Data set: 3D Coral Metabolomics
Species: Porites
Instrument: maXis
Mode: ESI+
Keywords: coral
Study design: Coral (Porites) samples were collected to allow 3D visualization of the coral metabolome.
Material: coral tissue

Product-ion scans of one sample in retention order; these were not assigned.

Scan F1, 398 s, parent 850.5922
{104.0950, 141}
{239.2291, 37}
{305.2573, 37}
{383.4557, 37}
{390.2665, 36}
{397.1770, 38}
{397.2318, 58}
{445.2663, 248}
{445.3350, 36}
{446.2716, 76}
{493.9132, 37}
{498.3453, 37}
{504.3401, 999}
{504.5862, 35}
{505.3487, 278}
{506.3442, 82}
{516.2943, 35}
{808.0193, 42}

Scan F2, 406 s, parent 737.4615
{207.8766, 66}
{210.1154, 64}
{318.1126, 67}
{337.1021, 65}
{360.8327, 74}
{361.2985, 72}
{361.8579, 69}
{363.2119, 999}
{364.2171, 148}
{364.8223, 101}
{365.2120, 79}
{395.2182, 110}
{397.2321, 924}
{397.3245, 66}
{398.2365, 178}
{399.2402, 91}
{401.2277, 99}
{420.7853, 109}

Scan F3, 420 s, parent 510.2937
{95.0793, 161}
{104.0964, 113}
{124.9265, 200}
{124.9879, 104}
{155.9454, 148}
{157.1121, 146}
{159.1167, 113}
{167.9707, 490}
{185.9854, 127}
{187.9364, 104}
{195.0479, 115}
{221.0183, 111}
{235.1236, 102}
{321.2324, 148}
{449.2381, 999}
{450.2426, 388}
{451.2491, 202}
{467.2494, 242}

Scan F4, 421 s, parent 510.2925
{89.0745, 125}
{107.0728, 125}
{117.0458, 131}
{130.1091, 146}
{140.0121, 127}
{142.9346, 127}
{166.1055, 123}
{167.9720, 411}
{185.9909, 125}
{186.0207, 171}
{215.1763, 123}
{226.0165, 129}
{369.2418, 142}
{449.2375, 999}
{450.2436, 613}
{451.2805, 127}
{467.2540, 223}
{510.2900, 223}

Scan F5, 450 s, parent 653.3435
{104.0922, 99}
{159.1040, 123}
{199.0970, 94}
{227.1360, 105}
{253.1194, 103}
{276.0394, 107}
{288.1079, 94}
{332.6836, 96}
{337.0990, 219}
{473.3043, 129}
{531.3170, 128}
{557.2914, 129}
{575.3110, 251}
{593.3315, 110}
{609.4019, 105}
{635.3237, 151}
{636.3411, 151}
{653.3411, 999}

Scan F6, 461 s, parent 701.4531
{137.0848, 46}
{172.7947, 53}
{225.1486, 48}
{254.8134, 79}
{275.1951, 49}
{337.1095, 50}
{338.1160, 48}
{367.2063, 50}
{372.1793, 55}
{373.2088, 999}
{373.2643, 104}
{374.2120, 287}
{374.2553, 68}
{554.1603, 48}
{607.2410, 53}
{622.1343, 47}
{698.5416, 47}
{699.5332, 47}

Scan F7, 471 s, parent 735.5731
{209.1278, 139}
{248.8024, 139}
{265.2516, 170}
{307.8253, 287}
{325.8954, 129}
{343.9268, 135}
{357.8714, 151}
{359.8665, 238}
{362.8299, 139}
{364.8156, 165}
{365.7859, 165}
{376.3230, 129}
{379.2785, 999}
{380.2838, 380}
{381.2864, 262}
{385.1939, 135}
{415.8370, 165}
{471.8470, 127}

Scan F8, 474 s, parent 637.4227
{109.0901, 42}
{173.1294, 40}
{199.1368, 37}
{231.1287, 37}
{240.1712, 37}
{295.1603, 92}
{308.1822, 36}
{358.3081, 36}
{378.1999, 36}
{399.2801, 38}
{403.2834, 49}
{528.2471, 38}
{545.3527, 68}
{559.2303, 120}
{560.2474, 60}
{561.2325, 37}
{589.2330, 46}
{637.4228, 999}

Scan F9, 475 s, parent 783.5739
{184.0739, 184}
{195.0094, 122}
{261.1143, 147}
{311.1451, 131}
{325.2107, 127}
{336.9292, 124}
{385.2666, 163}
{403.2816, 999}
{404.2860, 375}
{437.7860, 140}
{466.7359, 124}
{510.9161, 131}
{515.6629, 134}
{548.2708, 212}
{637.4186, 281}
{638.4332, 157}
{670.6792, 127}
{681.4815, 154}

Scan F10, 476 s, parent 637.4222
{104.0904, 49}
{120.0089, 45}
{184.0680, 47}
{284.0737, 60}
{295.1597, 240}
{309.1812, 47}
{352.2269, 49}
{473.1928, 61}
{500.2024, 56}
{545.3587, 52}
{559.2317, 187}
{560.2455, 55}
{587.2316, 115}
{619.2473, 113}
{619.4053, 74}
{620.2630, 62}
{621.2545, 60}
{637.4215, 999}

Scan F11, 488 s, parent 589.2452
{82.9972, 38}
{150.0759, 40}
{181.0787, 51}
{184.8891, 38}
{202.0336, 38}
{431.1848, 38}
{443.2007, 38}
{445.2327, 52}
{460.2304, 51}
{461.2374, 49}
{470.2095, 68}
{485.2304, 109}
{486.2394, 66}
{529.2228, 130}
{530.2332, 161}
{532.2300, 55}
{533.2490, 122}
{589.2440, 999}

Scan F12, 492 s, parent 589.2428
{97.0611, 160}
{134.0525, 153}
{154.9516, 162}
{157.0621, 137}
{186.1346, 172}
{199.1169, 192}
{218.1257, 144}
{230.1302, 141}
{234.0459, 158}
{262.9836, 139}
{270.1399, 139}
{330.0894, 148}
{354.1170, 146}
{445.0440, 141}
{530.2203, 185}
{587.2294, 174}
{587.3808, 162}
{589.2480, 999}

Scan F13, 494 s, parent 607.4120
{96.9144, 51}
{97.0867, 54}
{138.9158, 48}
{164.9240, 44}
{191.1422, 48}
{197.0858, 47}
{216.0289, 47}
{246.1464, 42}
{257.1303, 44}
{267.1524, 67}
{352.2532, 69}
{361.2226, 45}
{377.2418, 46}
{513.1021, 48}
{515.3464, 101}
{551.3283, 46}
{566.1499, 60}
{607.4124, 999}

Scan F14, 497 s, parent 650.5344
{85.0126, 88}
{95.0736, 91}
{97.0534, 82}
{105.0622, 84}
{123.1046, 148}
{144.0937, 122}
{149.1240, 98}
{165.1556, 141}
{189.1545, 176}
{207.1673, 192}
{207.1891, 83}
{265.2874, 100}
{280.8598, 80}
{337.0986, 245}
{345.2185, 85}
{539.2474, 108}
{591.2321, 77}
{650.5337, 999}

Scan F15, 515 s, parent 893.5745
{143.0749, 74}
{161.1292, 92}
{165.1537, 69}
{175.0914, 76}
{259.1966, 67}
{261.0530, 75}
{309.1808, 65}
{347.1823, 66}
{364.1790, 80}
{429.2595, 65}
{485.2449, 250}
{587.5544, 71}
{592.2569, 69}
{637.5790, 74}
{665.3917, 73}
{761.5255, 70}
{883.7762, 71}
{893.5774, 999}

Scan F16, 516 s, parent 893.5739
{80.9344, 86}
{121.0893, 84}
{192.0142, 99}
{196.8568, 78}
{211.0352, 98}
{234.1859, 86}
{425.2328, 78}
{428.9424, 79}
{433.2016, 86}
{442.7406, 82}
{485.2574, 145}
{487.2826, 87}
{488.2177, 82}
{509.2537, 83}
{548.6053, 80}
{833.5563, 87}
{889.6216, 103}
{893.5704, 999}

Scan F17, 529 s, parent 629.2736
{147.0714, 92}
{223.0627, 136}
{224.0742, 88}
{231.0029, 92}
{268.9784, 93}
{288.1122, 88}
{299.0587, 210}
{331.2394, 90}
{358.9821, 110}
{359.0232, 122}
{418.2120, 92}
{426.1767, 97}
{429.1447, 89}
{429.2344, 96}
{449.2490, 137}
{450.2388, 100}
{626.5309, 154}
{629.2737, 999}

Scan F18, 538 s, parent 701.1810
{163.0654, 141}
{337.1029, 207}
{446.3247, 234}
{473.1954, 145}
{561.2643, 150}
{611.1574, 156}
{619.2522, 173}
{620.2618, 622}
{620.3354, 135}
{621.2653, 259}
{639.1535, 462}
{640.1693, 181}
{641.1561, 417}
{669.1608, 192}
{671.1917, 166}
{672.1926, 242}
{699.1818, 754}
{701.1775, 999}

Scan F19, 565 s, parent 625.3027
{195.0396, 163}
{297.1843, 173}
{449.2474, 173}
{451.2256, 183}
{456.3239, 161}
{463.2589, 185}
{475.2095, 170}
{490.2299, 346}
{491.2079, 432}
{492.2133, 214}
{507.3451, 161}
{551.2625, 512}
{552.2595, 211}
{553.3458, 207}
{578.2491, 343}
{579.2539, 550}
{593.2763, 185}
{625.3006, 999}

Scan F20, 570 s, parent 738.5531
{196.8553, 217}
{231.2045, 209}
{243.2067, 389}
{256.8130, 205}
{260.2333, 999}
{261.2380, 275}
{278.2433, 290}
{280.2571, 472}
{362.8277, 250}
{364.8231, 254}
{367.7755, 205}
{369.7754, 257}
{376.3270, 362}
{396.3387, 232}
{510.4660, 285}
{522.4659, 242}
{558.4883, 585}
{559.5003, 232}

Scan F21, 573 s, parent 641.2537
{143.0774, 132}
{160.9678, 138}
{184.8784, 134}
{221.1101, 145}
{229.0038, 175}
{242.8340, 134}
{260.2307, 155}
{267.2693, 158}
{281.1663, 132}
{283.2649, 209}
{459.2164, 166}
{473.2991, 147}
{513.9848, 147}
{581.2297, 375}
{582.2316, 205}
{583.2288, 277}
{605.2791, 219}
{641.2522, 999}

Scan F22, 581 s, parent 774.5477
{148.0542, 96}
{175.1441, 121}
{196.8542, 103}
{233.0208, 135}
{254.8245, 152}
{258.8083, 156}
{261.1078, 102}
{270.2251, 108}
{314.7749, 167}
{363.2998, 149}
{370.7351, 99}
{416.2649, 103}
{430.6918, 111}
{434.6886, 121}
{469.1266, 102}
{488.3368, 112}
{538.9827, 106}
{774.5519, 999}

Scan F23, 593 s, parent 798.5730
{97.0905, 100}
{133.0898, 104}
{140.0620, 110}
{163.1405, 95}
{187.9180, 92}
{196.8556, 82}
{301.1625, 82}
{308.2585, 83}
{311.2358, 94}
{313.2718, 999}
{313.3295, 86}
{314.2712, 199}
{344.8157, 95}
{470.4100, 122}
{475.3638, 86}
{481.1586, 103}
{528.8724, 82}
{795.6011, 125}

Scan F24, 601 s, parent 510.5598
{150.0589, 40}
{153.0766, 39}
{198.2120, 37}
{227.1245, 48}
{240.2621, 48}
{241.2722, 37}
{248.1686, 48}
{249.1757, 39}
{251.0841, 46}
{254.2797, 188}
{255.2827, 57}
{258.2723, 53}
{282.3098, 105}
{283.3166, 82}
{286.3062, 53}
{337.1115, 45}
{492.5443, 104}
{510.5598, 999}

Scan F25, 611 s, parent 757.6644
{166.0875, 139}
{207.0916, 141}
{245.1316, 135}
{256.8130, 343}
{285.1568, 135}
{354.1618, 135}
{372.7380, 200}
{374.7370, 257}
{428.6936, 387}
{430.7016, 170}
{432.6919, 406}
{434.6914, 212}
{488.6569, 587}
{490.6547, 999}
{492.6543, 147}
{544.6204, 154}
{546.6140, 362}
{548.6096, 242}

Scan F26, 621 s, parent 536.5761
{99.0359, 98}
{103.9993, 117}
{148.0060, 115}
{163.9962, 112}
{203.0667, 94}
{227.0320, 87}
{281.3000, 89}
{282.2744, 162}
{283.2772, 114}
{284.2957, 175}
{287.1852, 100}
{297.1713, 91}
{299.2959, 97}
{310.1643, 87}
{340.1225, 98}
{355.2034, 92}
{384.9450, 100}
{536.5775, 999}

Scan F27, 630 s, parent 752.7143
{232.0918, 150}
{254.8177, 265}
{255.1515, 152}
{256.8264, 169}
{258.8190, 176}
{372.7349, 180}
{374.7325, 250}
{427.7350, 191}
{428.7027, 500}
{429.7356, 200}
{430.6952, 523}
{432.6938, 999}
{434.6886, 545}
{457.1275, 185}
{486.6625, 495}
{488.6540, 426}
{490.6597, 204}
{635.4568, 391}

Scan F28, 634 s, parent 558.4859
{89.0427, 143}
{99.0318, 163}
{107.0750, 116}
{123.0840, 140}
{132.0964, 118}
{149.0137, 120}
{189.0427, 163}
{226.9479, 118}
{251.0906, 154}
{262.1271, 138}
{265.1159, 125}
{265.3328, 132}
{298.0078, 116}
{298.7632, 127}
{383.1332, 125}
{436.0409, 143}
{443.1218, 123}
{558.4872, 999}

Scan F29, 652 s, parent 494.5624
{93.0545, 89}
{103.9968, 196}
{123.0307, 89}
{123.0682, 86}
{124.9299, 145}
{138.8920, 103}
{147.0420, 108}
{178.1264, 93}
{198.8529, 160}
{198.9903, 96}
{200.9947, 86}
{309.0962, 95}
{327.2166, 88}
{343.8008, 88}
{363.1725, 98}
{435.2380, 123}
{449.2929, 108}
{494.5681, 999}

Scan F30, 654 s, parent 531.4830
{138.8930, 228}
{152.0697, 130}
{158.9512, 127}
{162.9917, 109}
{187.0252, 111}
{192.1023, 161}
{217.0904, 121}
{248.9810, 115}
{269.0529, 142}
{273.1507, 142}
{275.1915, 115}
{294.9780, 144}
{295.2000, 113}
{309.1211, 111}
{314.3718, 119}
{418.9066, 136}
{458.9688, 132}
{531.4864, 999}

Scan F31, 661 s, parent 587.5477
{89.0427, 184}
{125.0814, 155}
{138.9016, 144}
{165.0592, 148}
{181.0975, 139}
{198.8586, 146}
{200.8587, 165}
{211.0297, 137}
{219.1340, 144}
{337.1077, 148}
{344.9008, 155}
{370.6642, 158}
{471.2944, 146}
{527.2693, 151}
{543.0835, 141}
{584.2104, 217}
{585.4951, 141}
{587.5471, 999}

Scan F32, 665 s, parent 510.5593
{131.0744, 57}
{142.9296, 58}
{195.2253, 59}
{204.1409, 60}
{227.0191, 57}
{244.0337, 57}
{254.2780, 151}
{255.2897, 89}
{258.2739, 134}
{282.3122, 183}
{283.3146, 75}
{286.3071, 152}
{343.8228, 60}
{426.1957, 71}
{492.5509, 157}
{493.5521, 57}
{508.5852, 65}
{510.5576, 999}

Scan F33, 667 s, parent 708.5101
{103.9930, 95}
{211.0346, 88}
{299.1237, 112}
{311.8059, 85}
{373.1878, 104}
{495.2602, 440}
{496.2654, 288}
{551.3269, 999}
{552.3315, 276}
{552.4297, 87}
{607.3895, 957}
{608.3972, 307}
{609.3940, 123}
{609.8836, 77}
{646.6102, 84}
{663.4528, 541}
{664.4595, 415}
{706.5161, 87}

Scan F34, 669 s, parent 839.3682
{59.0315, 109}
{173.0692, 160}
{174.0950, 96}
{175.0852, 91}
{177.1068, 207}
{178.0873, 106}
{178.1100, 179}
{178.1277, 122}
{179.0888, 100}
{198.8611, 204}
{307.1501, 103}
{372.7404, 97}
{430.6903, 197}
{465.8002, 96}
{517.7842, 92}
{538.6276, 92}
{663.4943, 999}
{664.4972, 358}

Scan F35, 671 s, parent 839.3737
{80.9346, 120}
{176.1111, 136}
{177.1097, 193}
{180.1118, 140}
{198.8559, 241}
{232.0585, 115}
{344.9344, 120}
{376.7228, 115}
{501.0212, 113}
{510.3188, 122}
{519.7925, 182}
{663.4974, 999}
{663.7621, 120}
{664.5013, 525}
{665.4951, 124}
{666.5160, 172}
{723.3658, 130}
{723.4299, 158}

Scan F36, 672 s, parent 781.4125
{124.0760, 110}
{198.8565, 123}
{254.8247, 147}
{256.8215, 146}
{430.7772, 100}
{432.6948, 123}
{434.6822, 118}
{436.7056, 128}
{513.7286, 102}
{544.6281, 105}
{546.9780, 99}
{586.2167, 99}
{624.4874, 99}
{625.2676, 105}
{663.4953, 999}
{664.4984, 696}
{665.5030, 312}
{666.4907, 141}

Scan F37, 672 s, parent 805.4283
{101.0562, 131}
{103.0445, 206}
{139.0636, 143}
{141.0752, 148}
{161.0891, 141}
{208.8990, 150}
{254.8245, 143}
{371.1549, 138}
{376.7325, 134}
{441.2286, 131}
{467.2904, 138}
{563.8048, 150}
{663.4928, 171}
{689.5137, 999}
{690.5102, 340}
{691.5089, 185}
{695.2452, 141}
{782.4365, 138}

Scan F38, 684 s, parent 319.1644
{80.9363, 85}
{111.0675, 75}
{183.0881, 56}
{198.0806, 112}
{213.1070, 160}
{224.0880, 56}
{230.0791, 114}
{236.0974, 81}
{237.1141, 73}
{242.1382, 50}
{244.1711, 46}
{261.1239, 91}
{274.1212, 123}
{278.1332, 203}
{278.2275, 46}
{302.1295, 71}
{319.1647, 999}

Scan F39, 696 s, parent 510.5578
{82.9335, 104}
{101.0457, 151}
{150.9996, 106}
{178.0891, 102}
{198.8555, 161}
{208.8857, 108}
{254.2846, 104}
{254.8107, 102}
{258.2721, 236}
{268.2897, 122}
{282.3118, 381}
{283.3145, 104}
{315.3410, 155}
{337.1075, 112}
{399.1314, 133}
{492.5540, 306}
{508.5692, 133}
{510.5567, 999}

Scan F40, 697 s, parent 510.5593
{89.0442, 91}
{162.0041, 133}
{213.0348, 100}
{242.2852, 112}
{254.2462, 164}
{254.2833, 279}
{258.2725, 127}
{259.2778, 91}
{260.0478, 107}
{267.1578, 89}
{268.2910, 97}
{274.2617, 92}
{274.9402, 95}
{352.3898, 104}
{437.2644, 89}
{492.5580, 223}
{508.5702, 95}
{510.5570, 999}

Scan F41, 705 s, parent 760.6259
{175.0652, 158}
{207.0948, 139}
{216.9116, 135}
{254.8219, 133}
{256.8157, 167}
{260.8060, 167}
{312.7829, 228}
{314.7820, 141}
{316.7755, 133}
{363.1786, 129}
{430.7018, 389}
{436.6856, 226}
{488.6541, 260}
{544.6124, 148}
{546.6085, 376}
{548.6127, 999}
{550.6080, 243}
{604.5673, 156}

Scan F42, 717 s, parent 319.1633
{121.0565, 98}
{123.0662, 147}
{161.0687, 107}
{173.0927, 102}
{176.1161, 137}
{213.1095, 432}
{214.1104, 110}
{217.0818, 121}
{220.1032, 102}
{223.0623, 119}
{236.0972, 154}
{236.9226, 104}
{237.1058, 270}
{237.1277, 139}
{238.1032, 154}
{259.1614, 110}
{285.0998, 129}
{319.1628, 999}

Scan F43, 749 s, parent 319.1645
{157.0550, 128}
{166.0699, 108}
{180.0719, 122}
{190.0857, 112}
{195.0678, 112}
{197.0720, 122}
{212.1055, 114}
{213.1093, 136}
{214.1108, 193}
{228.1416, 104}
{236.1068, 106}
{237.1062, 238}
{239.1144, 110}
{261.1016, 114}
{262.1323, 144}
{294.1769, 126}
{302.1402, 124}
{319.1638, 999}

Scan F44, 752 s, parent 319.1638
{80.9327, 110}
{82.9302, 116}
{101.0561, 149}
{107.0470, 147}
{131.0519, 116}
{134.0088, 116}
{141.0845, 108}
{142.8967, 108}
{147.0809, 120}
{170.0151, 114}
{195.0703, 105}
{213.1086, 238}
{214.1047, 120}
{222.0867, 120}
{237.1108, 124}
{253.1421, 110}
{302.1260, 122}
{319.1626, 999}

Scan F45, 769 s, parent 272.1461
{104.0404, 192}
{107.0506, 167}
{135.0533, 155}
{141.0986, 140}
{145.0698, 146}
{146.0964, 142}
{148.0780, 999}
{150.0297, 130}
{156.0647, 160}
{162.0542, 151}
{178.1906, 137}
{182.0860, 135}
{189.0863, 130}
{190.1210, 146}
{214.1056, 176}
{229.1265, 146}
{230.1335, 503}
{270.1596, 137}

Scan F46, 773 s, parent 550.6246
{83.0680, 92}
{120.9801, 118}
{140.8934, 90}
{182.1157, 92}
{188.0710, 111}
{196.8583, 132}
{198.8564, 180}
{216.9222, 97}
{225.9101, 142}
{231.0180, 114}
{234.9230, 111}
{239.1127, 106}
{254.8156, 94}
{289.1051, 90}
{436.9756, 132}
{547.3312, 104}
{548.3497, 90}
{550.6250, 999}

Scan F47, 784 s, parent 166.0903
{75.0240, 142}
{81.0436, 145}
{94.0413, 175}
{95.0485, 170}
{96.0551, 167}
{97.0671, 75}
{104.9176, 70}
{107.0498, 524}
{107.0678, 162}
{108.0523, 172}
{109.0756, 180}
{122.0539, 110}
{123.0658, 155}
{124.0763, 999}
{125.0766, 145}
{148.0683, 52}

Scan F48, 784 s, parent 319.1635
{108.0481, 92}
{111.0884, 84}
{156.0400, 84}
{176.0661, 76}
{182.0915, 78}
{212.0988, 181}
{213.1071, 661}
{214.1140, 165}
{215.1182, 82}
{237.1087, 174}
{238.1003, 191}
{261.1174, 95}
{262.1038, 146}
{263.1175, 77}
{278.1390, 251}
{280.1497, 128}
{317.1628, 80}
{319.1631, 999}

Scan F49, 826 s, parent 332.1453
{77.0262, 112}
{105.0214, 381}
{105.0458, 76}
{149.0506, 999}
{150.0529, 90}
{168.9770, 90}
{227.0524, 128}
{281.1860, 81}
{294.1660, 73}
{318.0906, 78}
